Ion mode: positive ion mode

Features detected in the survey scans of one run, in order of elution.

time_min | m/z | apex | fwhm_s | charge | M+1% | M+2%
5.38 | 112.961 | 1.1e1 | 6 | - | - | -
5.38 | 114.974 | 1.0e1 | 4 | - | - | -
5.39 | 520.242 | 3.7e1 | 9 | - | - | -
5.40 | 835.279 | 5.2e1 | 4 | - | - | -
5.40 | 186.961 | 2.8e1 | 7 | - | - | -
5.40 | 158.008 | 1.8e1 | 11 | - | - | -
5.40 | 449.119 | 1.8e1 | 3 | - | - | -
5.41 | 155.004 | 2.8e1 | 11 | - | - | -
5.41 | 201.014 | 1.3e1 | 3 | - | - | -
5.41 | 115.972 | 1.2e1 | 4 | - | - | -
5.45 | 169.980 | 1.0e1 | 4 | - | - | -
5.46 | 143.963 | 1.4e1 | 4 | - | - | -
5.47 | 112.019 | 1.8e1 | 8 | - | - | -
5.47 | 100.510 | 1.3e1 | 6 | - | - | -
5.47 | 641.176 | 1.1e1 | 6 | - | - | -
5.48 | 491.130 | 2.9e1 | 4 | - | - | -
5.49 | 128.953 | 3.8e1 | 33 | - | - | -
5.50 | 509.157 | 2.8e1 | 4 | - | - | -
5.50 | 110.022 | 1.7e1 | 9 | - | - | -
5.50 | 833.239 | 5.0e1 | 4 | - | - | -
5.50 | 130.969 | 3.9e1 | 38 | - | - | -
5.50 | 822.234 | 1.0e1 | 4 | - | - | -
5.51 | 718.262 | 1.0e1 | 6 | - | - | -
5.51 | 340.087 | 1.0e1 | 3 | - | - | -
5.53 | 759.216 | 5.3e1 | 3 | - | - | -
5.53 | 771.216 | 3.0e1 | 6 | - | - | -
5.53 | 514.147 | 2.2e1 | 4 | - | - | -
5.54 | 285.174 | 2.9e1 | 5 | - | - | -
5.54 | 110.018 | 1.3e1 | 4 | - | - | -
5.55 | 112.017 | 1.8e1 | 4 | - | - | -
5.55 | 201.013 | 1.6e1 | 3 | - | - | -
5.55 | 112.965 | 1.1e1 | 4 | - | - | -
5.56 | 715.190 | 3.8e1 | 4 | - | - | -
5.56 | 128.957 | 3.4e1 | 7 | - | - | -
5.58 | 271.192 | 1.8e1 | 4 | - | - | -
5.59 | 158.008 | 1.6e1 | 12 | - | - | -
5.59 | 241.888 | 1.0e1 | 3 | - | - | -
5.61 | 515.140 | 9.6e0 | 3 | - | - | -
5.63 | 468.246 | 3.5e1 | 4 | - | - | -
5.65 | 155.004 | 3.0e1 | 7 | - | - | -
